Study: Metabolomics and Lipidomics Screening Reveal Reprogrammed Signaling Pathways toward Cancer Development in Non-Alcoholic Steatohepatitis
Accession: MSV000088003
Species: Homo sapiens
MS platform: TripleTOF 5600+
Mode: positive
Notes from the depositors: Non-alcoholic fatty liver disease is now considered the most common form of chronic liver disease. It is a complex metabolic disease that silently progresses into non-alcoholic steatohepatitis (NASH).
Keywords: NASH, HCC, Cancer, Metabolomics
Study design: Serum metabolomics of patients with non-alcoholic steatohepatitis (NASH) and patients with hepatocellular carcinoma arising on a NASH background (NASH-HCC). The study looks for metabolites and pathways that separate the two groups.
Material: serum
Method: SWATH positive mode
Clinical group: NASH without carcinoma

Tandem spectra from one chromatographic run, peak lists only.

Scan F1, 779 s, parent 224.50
99.044[20%]
105.034[25%]
127.040[25%]
149.023[37%]
159.068[12%]
163.077[56%]
177.054[12%]
181.087[100%]
205.161[33%]
210.182[20%]

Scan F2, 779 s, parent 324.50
85.026[46%]
257.177[12%]
285.127[15%]
296.141[15%]
314.142[24%]
315.206[18%]
316.244[100%]
317.250[17%]
318.272[20%]
320.297[25%]

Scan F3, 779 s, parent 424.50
185.121[52%]
295.099[52%]
400.253[51%]
401.182[51%]
403.191[62%]
407.176[63%]
409.182[100%]
412.294[59%]
414.302[50%]
417.249[52%]

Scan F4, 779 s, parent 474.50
221.081[27%]
341.017[100%]
429.086[77%]
430.085[28%]
431.095[34%]
445.121[65%]
446.121[34%]
455.191[30%]
464.282[33%]
465.285[40%]

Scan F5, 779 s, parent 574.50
285.124[14%]
299.141[20%]
329.208[18%]
347.222[100%]
348.223[28%]
403.189[33%]
558.289[19%]
563.243[14%]
568.240[30%]
569.242[16%]

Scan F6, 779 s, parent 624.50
299.143[35%]
355.072[77%]
414.302[51%]
432.308[38%]
603.260[35%]
607.284[42%]
610.185[100%]
611.184[77%]
612.188[45%]
617.182[65%]

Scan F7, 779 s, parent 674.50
299.144[35%]
341.022[27%]
429.093[32%]
429.164[34%]
529.217[31%]
655.466[32%]
665.245[31%]
666.384[100%]
667.395[57%]
668.375[37%]

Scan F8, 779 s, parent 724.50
86.096[53%]
120.080[62%]
684.362[63%]
703.420[59%]
706.141[48%]
716.322[60%]
719.239[100%]
720.216[59%]
721.221[62%]
721.329[50%]

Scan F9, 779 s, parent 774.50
70.065[49%]
86.096[71%]
120.081[96%]
129.101[79%]
159.091[97%]
756.416[52%]
761.474[46%]
762.900[58%]
763.405[100%]
768.401[43%]

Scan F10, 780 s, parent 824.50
70.064[46%]
86.094[63%]
120.080[88%]
129.101[97%]
159.092[100%]
217.084[48%]
762.903[53%]
763.410[44%]
807.901[44%]
817.405[43%]

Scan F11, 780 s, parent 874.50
120.081[84%]
129.102[85%]
159.092[91%]
853.112[100%]
853.339[91%]
854.343[79%]
855.505[70%]
855.598[77%]
856.601[73%]
856.747[72%]

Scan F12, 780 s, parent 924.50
908.064[64%]
908.221[40%]
908.774[38%]
909.241[36%]
909.394[100%]
910.658[48%]
910.746[60%]
911.429[41%]
911.958[38%]
912.080[33%]

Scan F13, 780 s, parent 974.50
969.251[42%]
970.676[62%]
970.793[32%]
971.112[31%]
971.334[29%]
971.478[30%]
971.856[47%]
972.002[100%]
972.154[41%]
972.292[32%]

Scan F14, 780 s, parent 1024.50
1004.776[22%]
1005.227[100%]
1006.550[29%]
1006.667[38%]
1006.815[93%]
1007.067[26%]
1008.174[52%]
1008.336[41%]
1009.151[22%]
1011.154[25%]

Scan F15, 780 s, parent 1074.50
1043.324[83%]
1050.662[89%]
1051.476[100%]
1052.327[95%]
1053.859[79%]
1064.255[91%]
1068.484[93%]

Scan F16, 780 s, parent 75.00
51.022[4%]
53.003[5%]
53.040[5%]
55.052[4%]
59.048[100%]
60.054[9%]
60.078[8%]
61.032[26%]
69.043[5%]
70.064[5%]

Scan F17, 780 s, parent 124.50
53.038[17%]
58.066[72%]
59.049[59%]
59.072[22%]
65.039[60%]
77.038[33%]
91.056[24%]
108.077[29%]
118.087[100%]
121.031[41%]

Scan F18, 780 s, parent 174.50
53.039[43%]
77.038[41%]
81.033[42%]
84.960[40%]
93.066[46%]
99.043[100%]
127.039[94%]
133.066[49%]
135.043[45%]
149.023[82%]

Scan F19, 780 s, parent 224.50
59.049[13%]
99.043[29%]
105.032[19%]
127.038[43%]
149.022[47%]
159.065[15%]
163.072[43%]
181.085[100%]
182.086[23%]
205.157[44%]

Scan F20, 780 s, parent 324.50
85.029[33%]
257.176[14%]
271.161[5%]
314.157[8%]
315.216[9%]
316.249[100%]
317.250[23%]
318.274[12%]
320.298[11%]
321.180[5%]

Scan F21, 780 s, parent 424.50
139.112[23%]
147.064[22%]
185.116[100%]
221.085[31%]
295.108[30%]
341.250[24%]
391.315[28%]
403.192[22%]
407.181[34%]
409.189[21%]

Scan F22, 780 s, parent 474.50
207.032[30%]
221.086[48%]
341.018[100%]
369.126[54%]
429.085[93%]
445.120[100%]
446.124[41%]
457.255[33%]
464.280[39%]
470.287[29%]

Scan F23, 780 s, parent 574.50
299.142[14%]
329.210[15%]
347.223[100%]
348.227[22%]
387.215[11%]
403.191[35%]
558.292[15%]
563.251[17%]
568.246[17%]
569.255[14%]

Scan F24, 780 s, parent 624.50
281.049[23%]
355.065[96%]
414.300[36%]
601.201[34%]
607.244[28%]
610.179[100%]
611.188[39%]
612.186[41%]
617.174[44%]
621.402[24%]

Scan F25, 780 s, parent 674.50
341.028[22%]
429.170[25%]
647.236[31%]
651.243[28%]
653.381[40%]
660.388[28%]
664.311[28%]
665.251[24%]
666.381[100%]
667.364[61%]

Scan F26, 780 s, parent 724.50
86.094[33%]
120.080[38%]
159.089[45%]
597.285[38%]
703.205[41%]
705.295[34%]
713.322[36%]
719.242[100%]
720.241[33%]
721.225[65%]

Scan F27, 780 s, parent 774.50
86.095[69%]
120.079[100%]
129.101[83%]
159.090[99%]
759.386[69%]
760.350[49%]
762.479[61%]
762.897[59%]
763.401[64%]
763.896[57%]

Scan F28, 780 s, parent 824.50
86.097[63%]
120.081[97%]
129.102[87%]
159.092[100%]
762.899[66%]
763.403[68%]
804.422[61%]
806.527[58%]
807.434[69%]
809.358[55%]

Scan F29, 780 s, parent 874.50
120.079[47%]
129.101[48%]
159.090[43%]
853.096[61%]
854.303[50%]
854.400[100%]
855.211[46%]
855.479[54%]
855.693[43%]
856.867[51%]

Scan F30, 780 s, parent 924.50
907.489[22%]
908.075[41%]
908.924[20%]
909.388[100%]
909.996[25%]
910.587[19%]
910.791[43%]
911.529[20%]
911.908[35%]
913.341[25%]

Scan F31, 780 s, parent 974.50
969.220[28%]
969.366[27%]
970.545[100%]
970.817[30%]
971.471[29%]
971.937[76%]
972.136[62%]
972.309[22%]
972.663[21%]
972.800[26%]

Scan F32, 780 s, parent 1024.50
1003.872[30%]
1005.180[47%]
1005.315[50%]
1005.524[32%]
1006.197[40%]
1006.529[41%]
1006.653[42%]
1006.811[92%]
1007.590[36%]
1008.137[100%]

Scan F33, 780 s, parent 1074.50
1050.996[70%]
1051.233[95%]
1051.412[77%]
1051.592[90%]
1052.512[86%]
1056.241[87%]
1058.918[74%]
1061.613[100%]
1067.985[80%]
1068.569[83%]

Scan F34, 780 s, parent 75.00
50.017[6%]
53.005[20%]
53.038[8%]
55.055[13%]
59.049[100%]
60.051[15%]
60.079[8%]
69.043[7%]
70.063[4%]
72.076[5%]

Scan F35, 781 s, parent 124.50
58.066[28%]
59.050[56%]
65.038[17%]
69.069[19%]
73.067[18%]
79.054[14%]
99.044[17%]
114.090[21%]
118.086[100%]
121.028[22%]

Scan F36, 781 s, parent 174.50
84.958[24%]
93.068[27%]
99.045[91%]
127.040[100%]
130.069[35%]
135.045[32%]
149.021[45%]
153.065[41%]
161.100[34%]
170.096[28%]

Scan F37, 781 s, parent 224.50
99.042[49%]
127.038[94%]
149.022[43%]
159.065[26%]
163.075[49%]
181.086[100%]
183.102[24%]
205.158[52%]
217.108[20%]
220.183[25%]

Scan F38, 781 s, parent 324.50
85.029[31%]
257.174[13%]
269.179[3%]
285.133[3%]
291.205[3%]
316.250[100%]
317.085[4%]
317.255[24%]
318.264[6%]
320.299[5%]

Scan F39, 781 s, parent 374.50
147.065[35%]
149.024[100%]
199.919[33%]
266.997[50%]
351.213[69%]
355.072[67%]
359.156[30%]
363.153[45%]
366.207[35%]
371.233[40%]

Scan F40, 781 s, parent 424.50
133.085[58%]
207.033[56%]
277.025[68%]
341.252[85%]
369.123[56%]
403.327[56%]
409.201[63%]
413.213[53%]
414.289[100%]
419.222[70%]

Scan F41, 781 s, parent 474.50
147.062[43%]
341.016[100%]
342.018[40%]
369.120[57%]
429.088[47%]
445.118[90%]
446.117[46%]
447.125[37%]
453.202[33%]
464.277[37%]

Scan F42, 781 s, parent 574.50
285.122[16%]
299.136[23%]
329.207[20%]
347.222[100%]
348.225[28%]
387.213[17%]
403.184[38%]
558.287[20%]
563.244[17%]
568.245[32%]

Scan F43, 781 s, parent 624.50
299.142[23%]
355.069[59%]
414.303[28%]
432.308[23%]
609.345[22%]
610.184[100%]
611.184[54%]
612.191[37%]
617.175[30%]
620.407[24%]

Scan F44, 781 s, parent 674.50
299.138[31%]
429.090[38%]
429.157[31%]
651.258[27%]
653.385[52%]
657.226[40%]
657.333[40%]
659.332[36%]
666.372[100%]
667.366[89%]

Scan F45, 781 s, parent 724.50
120.080[63%]
129.101[67%]
700.359[59%]
701.279[78%]
703.220[71%]
717.378[82%]
719.239[100%]
720.236[76%]
720.409[60%]
721.231[57%]

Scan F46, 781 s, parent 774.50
86.096[52%]
120.080[88%]
129.103[67%]
159.093[100%]
217.080[46%]
735.415[45%]
751.399[48%]
755.419[44%]
762.900[67%]
763.387[72%]

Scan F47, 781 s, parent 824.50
86.095[64%]
120.081[97%]
129.101[77%]
159.091[100%]
762.910[60%]
783.429[45%]
805.662[67%]
806.738[48%]
807.900[43%]
808.451[65%]

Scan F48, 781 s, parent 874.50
86.095[42%]
120.080[48%]
129.101[39%]
159.090[43%]
853.098[44%]
854.369[100%]
855.162[43%]
855.457[41%]
855.606[63%]
856.888[70%]

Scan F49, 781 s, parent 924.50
907.999[69%]
908.162[100%]
908.785[65%]
909.351[91%]
909.562[64%]
910.031[47%]
910.147[51%]
910.724[71%]
911.459[100%]
912.002[89%]

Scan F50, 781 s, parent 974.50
970.194[20%]
970.459[20%]
970.639[79%]
971.741[30%]
971.889[36%]
972.063[100%]
972.461[18%]
972.806[20%]
972.940[24%]
974.489[18%]

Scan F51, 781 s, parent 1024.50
1005.218[71%]
1005.331[33%]
1005.495[31%]
1006.572[35%]
1006.699[76%]
1006.857[56%]
1007.512[43%]
1008.093[63%]
1008.261[100%]
1009.619[48%]

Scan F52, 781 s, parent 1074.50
1051.001[76%]
1051.456[69%]
1051.590[77%]
1053.692[73%]
1057.647[87%]
1058.005[100%]
1060.568[95%]
1066.321[70%]
1068.960[70%]

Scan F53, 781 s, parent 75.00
51.024[4%]
53.004[13%]
53.040[7%]
55.056[5%]
56.048[4%]
59.049[100%]
60.050[9%]
65.038[3%]
69.043[9%]
70.065[4%]

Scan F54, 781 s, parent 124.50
53.039[20%]
58.064[56%]
59.050[44%]
65.039[31%]
72.080[25%]
73.065[30%]
91.053[21%]
108.081[33%]
118.086[100%]
121.031[22%]

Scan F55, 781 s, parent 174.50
99.042[84%]
105.031[34%]
127.038[100%]
131.086[39%]
133.065[32%]
135.042[42%]
149.022[58%]
149.126[33%]
159.073[45%]
170.094[45%]

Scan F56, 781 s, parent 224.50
99.043[49%]
105.031[20%]
127.038[100%]
149.022[43%]
159.062[23%]
163.073[63%]
181.084[94%]
183.101[18%]
205.159[51%]
220.183[17%]

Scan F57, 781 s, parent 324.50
85.028[38%]
144.102[3%]
155.142[4%]
257.172[14%]
291.196[3%]
311.211[3%]
316.249[100%]
317.253[27%]
318.253[3%]
320.297[5%]

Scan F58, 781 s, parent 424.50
185.116[56%]
221.085[91%]
295.100[84%]
341.248[100%]
407.187[80%]
409.189[83%]
414.299[97%]
415.244[62%]
419.231[75%]
420.163[65%]

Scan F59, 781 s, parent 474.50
147.064[37%]
221.086[41%]
341.022[100%]
342.022[40%]
429.089[59%]
445.126[57%]
453.188[39%]
454.298[37%]
457.223[38%]
464.279[58%]

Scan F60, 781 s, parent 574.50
299.140[13%]
329.214[22%]
347.223[100%]
348.225[33%]
387.220[14%]
403.188[19%]
551.299[13%]
559.291[18%]
568.251[23%]
569.251[17%]

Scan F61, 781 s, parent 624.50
355.068[95%]
356.073[37%]
414.300[40%]
432.310[41%]
601.228[40%]
610.184[100%]
611.183[64%]
612.188[82%]
613.182[37%]
617.177[50%]

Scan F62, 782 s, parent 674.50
299.142[27%]
429.165[33%]
651.299[29%]
653.376[49%]
654.395[27%]
662.365[34%]
664.191[28%]
664.320[26%]
666.386[100%]
667.377[72%]

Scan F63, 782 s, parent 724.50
120.080[44%]
129.100[34%]
159.089[42%]
697.379[26%]
703.201[52%]
703.445[34%]
705.233[38%]
708.372[34%]
719.236[100%]
721.220[40%]

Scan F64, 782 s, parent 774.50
70.066[46%]
86.097[61%]
120.081[87%]
129.102[65%]
130.061[43%]
159.092[100%]
758.216[43%]
762.901[67%]
763.401[61%]
763.898[49%]

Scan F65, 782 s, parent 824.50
86.095[74%]
120.079[100%]
129.100[84%]
159.090[97%]
719.392[58%]
762.896[68%]
804.389[52%]
805.459[93%]
806.744[55%]
809.005[56%]

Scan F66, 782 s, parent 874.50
86.095[52%]
120.078[63%]
129.100[51%]
159.090[65%]
852.994[51%]
853.208[48%]
854.177[55%]
854.387[100%]
855.484[88%]
856.821[46%]

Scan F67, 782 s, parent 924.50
908.025[56%]
908.152[28%]
908.485[32%]
908.767[28%]
909.259[27%]
909.373[100%]
910.733[88%]
910.920[29%]
911.869[30%]
911.981[31%]

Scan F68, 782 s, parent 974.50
969.108[18%]
969.228[18%]
970.513[51%]
970.633[50%]
970.764[31%]
970.903[19%]
971.334[19%]
971.931[69%]
972.068[100%]
972.907[21%]

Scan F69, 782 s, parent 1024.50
1003.786[81%]
1005.101[79%]
1005.282[100%]
1006.688[98%]
1006.839[58%]
1007.787[55%]
1008.053[79%]
1008.188[59%]
1008.299[79%]
1009.507[53%]

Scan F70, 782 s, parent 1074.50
1049.575[83%]
1050.603[71%]
1051.016[74%]
1051.611[95%]
1053.263[78%]
1059.277[100%]
1064.576[82%]
1065.880[82%]
1066.079[86%]
1069.066[78%]

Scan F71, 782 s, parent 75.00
51.023[7%]
53.001[14%]
53.036[6%]
58.033[4%]
59.049[100%]
61.032[20%]
69.044[9%]
70.066[4%]
72.082[5%]
73.065[4%]

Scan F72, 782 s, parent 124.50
58.064[45%]
59.048[49%]
65.037[28%]
72.079[16%]
73.064[18%]
77.039[23%]
114.088[17%]
118.085[100%]
121.027[16%]
122.089[19%]

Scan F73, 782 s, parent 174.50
81.032[24%]
93.059[36%]
99.043[100%]
105.033[31%]
127.037[93%]
135.043[35%]
149.023[68%]
163.038[27%]
163.078[22%]
170.097[21%]

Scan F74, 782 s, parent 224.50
81.034[26%]
95.087[24%]
99.045[58%]
105.032[36%]
127.039[87%]
149.023[56%]
163.076[46%]
175.150[23%]
181.088[100%]
205.160[49%]

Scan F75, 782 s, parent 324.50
60.080[2%]
85.029[35%]
155.143[4%]
257.173[15%]
258.177[3%]
315.129[3%]
316.249[100%]
317.253[23%]
318.258[5%]
320.298[3%]

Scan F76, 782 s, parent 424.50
207.029[76%]
221.082[67%]
295.103[98%]
341.016[66%]
341.242[73%]
407.194[64%]
408.186[81%]
409.179[91%]
414.286[97%]
415.231[100%]

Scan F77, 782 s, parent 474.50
147.065[39%]
341.018[100%]
369.121[32%]
429.092[61%]
430.091[41%]
445.120[76%]
447.120[43%]
451.201[35%]
453.225[31%]
464.288[40%]

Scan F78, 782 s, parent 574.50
299.139[27%]
329.212[19%]
347.221[100%]
348.226[26%]
403.190[35%]
551.297[18%]
559.272[21%]
567.281[21%]
568.246[43%]
569.260[32%]

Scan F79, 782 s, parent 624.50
355.068[71%]
601.213[33%]
607.272[33%]
610.173[100%]
611.185[54%]
612.183[38%]
613.188[29%]
615.276[28%]
617.173[27%]
620.378[26%]

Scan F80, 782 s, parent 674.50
429.095[30%]
490.359[31%]
651.307[36%]
653.392[95%]
654.387[50%]
657.232[41%]
664.306[38%]
665.257[32%]
666.384[100%]
667.356[100%]

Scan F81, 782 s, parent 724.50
702.373[95%]
704.203[45%]
708.703[52%]
709.384[66%]
715.365[45%]
717.387[59%]
719.235[100%]
720.374[52%]
721.211[79%]
721.933[43%]

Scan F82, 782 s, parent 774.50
86.097[65%]
120.080[98%]
129.102[72%]
159.092[100%]
713.367[40%]
760.595[44%]
762.887[47%]
763.394[69%]
764.378[42%]
766.403[64%]

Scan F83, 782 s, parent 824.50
86.095[80%]
120.079[83%]
129.101[77%]
159.091[100%]
762.905[49%]
763.393[76%]
804.465[57%]
807.369[48%]
813.458[46%]
819.424[61%]

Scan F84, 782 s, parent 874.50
120.080[66%]
129.100[57%]
159.089[67%]
762.895[49%]
853.090[76%]
853.759[49%]
854.428[100%]
855.477[80%]
855.675[54%]
860.500[49%]

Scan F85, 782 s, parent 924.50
906.725[43%]
908.084[100%]
908.414[42%]
909.426[69%]
909.506[48%]
910.651[66%]
910.749[61%]
911.204[44%]
911.810[44%]
912.207[43%]

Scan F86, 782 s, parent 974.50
969.195[60%]
970.569[100%]
970.695[61%]
970.817[49%]
971.362[57%]
971.842[83%]
971.958[45%]
972.056[87%]
972.146[83%]
972.778[43%]

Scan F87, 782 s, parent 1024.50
1003.809[68%]
1005.305[97%]
1006.572[77%]
1006.725[100%]
1006.828[97%]
1007.789[71%]
1008.057[53%]
1008.183[81%]
1008.330[76%]
1010.279[67%]

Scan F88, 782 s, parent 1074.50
1050.724[100%]
1051.178[100%]
1055.849[75%]
1060.874[77%]
1064.574[98%]
1066.969[73%]

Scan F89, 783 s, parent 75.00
53.001[12%]
53.038[12%]
54.043[8%]
55.055[3%]
56.049[3%]
59.049[100%]
60.044[7%]
61.027[19%]
65.038[3%]
69.044[16%]

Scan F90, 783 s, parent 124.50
58.064[24%]
59.048[50%]
59.072[19%]
65.038[24%]
73.066[21%]
91.054[24%]
107.058[18%]
109.011[21%]
118.084[100%]
121.025[28%]

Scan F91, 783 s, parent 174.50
77.040[28%]
93.064[28%]
99.045[100%]
127.039[86%]
130.069[29%]
135.044[27%]
149.025[56%]
159.085[30%]
163.040[31%]
170.097[36%]

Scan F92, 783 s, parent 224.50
99.045[54%]
127.040[82%]
149.025[56%]
159.065[26%]
163.076[47%]
181.088[100%]
193.160[15%]
205.161[55%]
219.175[18%]
220.183[18%]

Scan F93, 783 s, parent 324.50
60.080[3%]
85.027[39%]
144.099[3%]
155.141[4%]
257.174[17%]
258.176[3%]
314.151[2%]
316.247[100%]
317.250[25%]
318.255[5%]

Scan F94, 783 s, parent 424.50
112.896[48%]
149.026[44%]
185.116[68%]
295.118[40%]
341.247[50%]
359.245[41%]
407.174[51%]
413.145[43%]
414.286[100%]
415.266[48%]

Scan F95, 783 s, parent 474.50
147.066[41%]
221.085[48%]
341.020[78%]
429.089[95%]
430.095[39%]
431.099[41%]
445.122[100%]
446.120[44%]
454.299[54%]
465.337[82%]

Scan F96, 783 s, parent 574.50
299.136[24%]
347.221[100%]
348.227[26%]
387.212[23%]
403.190[43%]
551.284[24%]
558.275[28%]
563.255[27%]
568.239[41%]
569.249[37%]

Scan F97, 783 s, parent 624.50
221.083[23%]
355.070[68%]
356.070[37%]
401.299[18%]
414.295[29%]
610.179[100%]
611.181[51%]
612.181[52%]
613.186[21%]
617.171[19%]

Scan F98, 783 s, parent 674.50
429.180[37%]
629.229[35%]
651.359[33%]
653.391[76%]
654.380[50%]
657.324[35%]
664.208[32%]
666.384[100%]
667.375[79%]
668.363[41%]

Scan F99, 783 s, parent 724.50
120.080[46%]
129.103[45%]
159.091[46%]
703.327[63%]
706.333[44%]
715.328[46%]
719.231[55%]
719.318[53%]
721.216[100%]
722.219[49%]

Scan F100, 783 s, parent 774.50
70.065[45%]
86.096[55%]
120.080[88%]
129.102[100%]
159.091[88%]
762.897[49%]
763.406[41%]
764.418[42%]
769.368[50%]
771.384[41%]

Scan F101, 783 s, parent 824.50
70.064[41%]
86.095[66%]
120.080[100%]
129.101[66%]
159.091[89%]
217.082[43%]
762.901[60%]
763.406[42%]
809.993[41%]
810.932[40%]

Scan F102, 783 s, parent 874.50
86.095[68%]
120.079[95%]
129.101[78%]
159.089[74%]
853.186[70%]
854.233[62%]
854.368[100%]
854.962[64%]
855.393[62%]
856.830[94%]

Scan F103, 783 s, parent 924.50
908.019[73%]
909.266[36%]
909.407[100%]
910.194[47%]
910.601[46%]
910.841[48%]
912.053[57%]
913.453[35%]
914.103[30%]
914.579[30%]

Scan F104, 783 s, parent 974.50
969.160[21%]
970.489[22%]
970.611[64%]
970.769[39%]
971.252[20%]
971.547[20%]
971.901[30%]
972.078[100%]
972.253[29%]
972.885[23%]

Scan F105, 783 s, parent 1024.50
1005.238[80%]
1005.378[36%]
1006.517[49%]
1006.636[48%]
1006.752[100%]
1006.910[43%]
1008.140[80%]
1008.276[56%]
1009.569[35%]
1009.791[36%]

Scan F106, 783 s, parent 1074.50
1051.050[86%]
1051.240[96%]
1054.710[100%]
1055.709[84%]
1059.047[76%]
1066.541[78%]

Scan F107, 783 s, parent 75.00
51.022[4%]
53.001[9%]
53.037[9%]
55.056[4%]
58.064[4%]
58.993[6%]
59.049[100%]
61.030[11%]
69.045[14%]
70.067[5%]

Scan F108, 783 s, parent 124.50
58.066[36%]
59.050[55%]
65.039[30%]
68.983[18%]
72.082[25%]
73.064[19%]
77.039[23%]
118.088[100%]
120.077[18%]
121.088[19%]

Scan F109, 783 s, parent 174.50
53.038[28%]
84.960[28%]
99.044[75%]
127.040[100%]
130.067[25%]
135.044[42%]
149.024[62%]
151.102[31%]
162.112[25%]
170.096[30%]

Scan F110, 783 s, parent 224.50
99.045[57%]
105.032[23%]
127.039[100%]
149.022[68%]
159.066[30%]
163.075[47%]
175.147[24%]
181.084[93%]
183.102[24%]
205.156[60%]

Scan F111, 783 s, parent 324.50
60.080[2%]
85.028[27%]
112.895[2%]
257.174[14%]
315.215[3%]
316.249[100%]
317.251[22%]
318.264[5%]
319.268[2%]
320.294[2%]

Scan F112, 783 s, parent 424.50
185.116[51%]
221.087[69%]
228.202[55%]
295.104[59%]
341.245[48%]
379.243[48%]
413.237[64%]
414.295[100%]
415.256[51%]
421.185[53%]

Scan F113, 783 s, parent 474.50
147.064[35%]
221.083[31%]
341.020[100%]
343.019[30%]
369.120[31%]
429.092[79%]
431.098[34%]
445.121[70%]
446.115[30%]
459.172[37%]

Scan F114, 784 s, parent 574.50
285.126[21%]
299.141[31%]
329.217[23%]
347.224[100%]
348.224[27%]
403.192[38%]
552.295[21%]
559.288[32%]
568.250[61%]
569.263[32%]

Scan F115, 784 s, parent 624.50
221.086[32%]
355.072[75%]
356.070[24%]
414.297[30%]
432.313[25%]
610.185[100%]
611.188[48%]
612.195[39%]
615.431[30%]
617.191[26%]

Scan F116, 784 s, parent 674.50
299.141[23%]
429.161[22%]
651.318[31%]
653.392[54%]
654.382[30%]
657.239[25%]
658.392[31%]
666.385[100%]
667.369[56%]
668.385[29%]

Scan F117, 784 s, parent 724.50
120.080[62%]
129.102[56%]
159.093[78%]
701.221[55%]
701.343[69%]
703.201[60%]
705.314[60%]
710.336[54%]
717.431[64%]
721.231[100%]

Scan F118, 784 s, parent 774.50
70.065[43%]
86.096[65%]
120.081[87%]
129.101[72%]
159.091[100%]
719.388[48%]
753.411[41%]
758.222[56%]
762.902[67%]
763.415[76%]
